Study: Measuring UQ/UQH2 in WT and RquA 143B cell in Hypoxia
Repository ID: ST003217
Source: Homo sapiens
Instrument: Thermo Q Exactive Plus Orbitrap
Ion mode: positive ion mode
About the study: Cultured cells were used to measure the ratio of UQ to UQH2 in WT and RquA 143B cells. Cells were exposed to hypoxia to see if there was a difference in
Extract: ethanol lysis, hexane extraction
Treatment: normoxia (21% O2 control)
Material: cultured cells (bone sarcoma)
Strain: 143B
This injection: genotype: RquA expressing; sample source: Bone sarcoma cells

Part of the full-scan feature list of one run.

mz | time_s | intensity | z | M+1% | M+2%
701.560 | 167 | 2.2e6 | - | - | -
678.548 | 167 | 2.1e5 | - | - | -
785.577 | 168 | 2.4e5 | - | - | -
791.574 | 168 | 3.7e5 | - | - | -
677.554 | 169 | 2.4e5 | - | - | -
790.580 | 169 | 7.6e5 | - | - | -
663.451 | 171 | 4.3e5 | - | - | -
785.574 | 175 | 2.0e5 | - | - | -
632.636 | 180 | 3.2e5 | 1 | 43 | 22
630.621 | 180 | 2.6e5 | 1 | 38 | -
663.451 | 181 | 2.8e5 | - | - | -
816.690 | 182 | 4.7e5 | - | - | -
689.559 | 183 | 1.3e6 | - | - | -
809.587 | 184 | 2.7e6 | - | - | -
816.691 | 184 | 4.7e5 | - | - | -
830.564 | 184 | 2.1e5 | - | - | -
816.717 | 185 | 5.0e5 | - | - | -
776.636 | 186 | 2.6e5 | - | - | -
816.691 | 187 | 4.3e5 | - | - | -
632.636 | 189 | 2.8e5 | 1 | 42 | 16
630.620 | 189 | 2.0e5 | - | - | -
816.691 | 191 | 4.7e5 | - | - | -
816.691 | 193 | 4.8e5 | - | - | -
785.574 | 194 | 3.5e5 | - | - | -
780.553 | 197 | 9.4e5 | - | - | -
778.572 | 197 | 7.4e5 | 1 | 54 | -
785.575 | 199 | 4.5e5 | - | - | -
614.622 | 199 | 3.7e5 | 1 | 46 | 15
612.607 | 199 | 2.6e5 | - | - | -
781.554 | 200 | 4.6e5 | - | - | -
785.591 | 200 | 4.7e5 | - | - | -
663.452 | 201 | 3.2e5 | - | - | -
776.580 | 207 | 3.8e5 | - | - | -
777.567 | 207 | 2.1e5 | - | - | -
790.584 | 211 | 4.2e5 | - | - | -
790.592 | 214 | 3.8e5 | - | - | -
726.561 | 216 | 3.5e5 | - | - | -
703.575 | 216 | 2.4e7 | 1 | 45 | -
811.613 | 216 | 3.1e5 | - | - | -
725.556 | 216 | 7.6e5 | - | - | -
816.716 | 216 | 4.0e5 | - | - | -
722.593 | 217 | 2.2e5 | - | - | -
614.623 | 217 | 2.1e5 | 1 | 52 | -
790.595 | 219 | 4.2e5 | - | - | -
816.691 | 222 | 4.0e5 | - | - | -
790.606 | 222 | 3.8e5 | - | - | -
816.716 | 223 | 4.3e5 | - | - | -
790.592 | 224 | 3.6e5 | - | - | -
730.548 | 224 | 2.0e5 | - | - | -
682.562 | 226 | 6.6e5 | 1 | 49 | -
790.609 | 226 | 3.9e5 | - | - | -
700.573 | 226 | 1.7e6 | 1 | 51 | -
816.715 | 227 | 4.4e5 | - | - | -
730.560 | 227 | 2.4e5 | - | - | -
790.595 | 227 | 4.0e5 | - | - | -
790.613 | 228 | 4.3e5 | - | - | -
812.646 | 230 | 4.9e5 | - | - | -
816.689 | 231 | 5.0e5 | - | - | -
750.538 | 232 | 2.5e5 | - | - | -
750.563 | 233 | 2.2e5 | - | - | -
811.680 | 234 | 8.7e5 | - | - | -
750.540 | 234 | 2.3e5 | - | - | -
811.658 | 235 | 9.0e5 | - | - | -
663.452 | 235 | 3.1e5 | - | - | -
842.665 | 236 | 3.7e5 | - | - | -
811.680 | 237 | 1.2e6 | - | - | -
758.569 | 237 | 2.6e7 | 1 | 47 | -
760.582 | 237 | 1.5e7 | 1 | 41 | -
792.589 | 237 | 6.3e6 | 1 | 51 | -
808.584 | 237 | 5.3e6 | - | - | -
705.587 | 237 | 5.2e6 | - | - | -
813.686 | 237 | 1.2e6 | - | - | -
812.667 | 237 | 8.0e5 | - | - | -
799.643 | 237 | 5.7e5 | - | - | -
729.588 | 237 | 5.2e5 | - | - | -
837.619 | 237 | 4.9e5 | - | - | -
839.639 | 237 | 3.0e5 | - | - | -
676.488 | 237 | 2.8e5 | 1 | 37 | -
774.635 | 237 | 4.5e6 | - | - | -
720.571 | 237 | 4.1e6 | 1 | 42 | 11
716.558 | 237 | 3.4e6 | - | - | -
787.598 | 237 | 2.9e6 | - | - | -
690.544 | 237 | 2.0e6 | 1 | 44 | -
815.705 | 237 | 1.6e6 | - | - | -
814.642 | 237 | 1.0e6 | - | - | -
763.604 | 237 | 8.5e5 | - | - | -
743.577 | 237 | 4.5e5 | - | - | -
688.493 | 237 | 2.9e5 | - | - | -
764.619 | 237 | 2.4e5 | - | - | -
840.652 | 237 | 2.4e5 | - | - | -
803.669 | 237 | 2.0e5 | - | - | -
811.653 | 237 | 1.3e6 | - | - | -
766.573 | 237 | 1.9e6 | - | - | -
742.574 | 237 | 8.9e5 | - | - | -
790.619 | 237 | 7.6e5 | - | - | -
825.657 | 237 | 3.1e5 | - | - | -
784.584 | 238 | 1.6e7 | - | - | -
786.596 | 238 | 7.0e6 | - | - | -
834.599 | 238 | 4.5e6 | - | - | -
747.580 | 238 | 3.9e6 | - | - | -
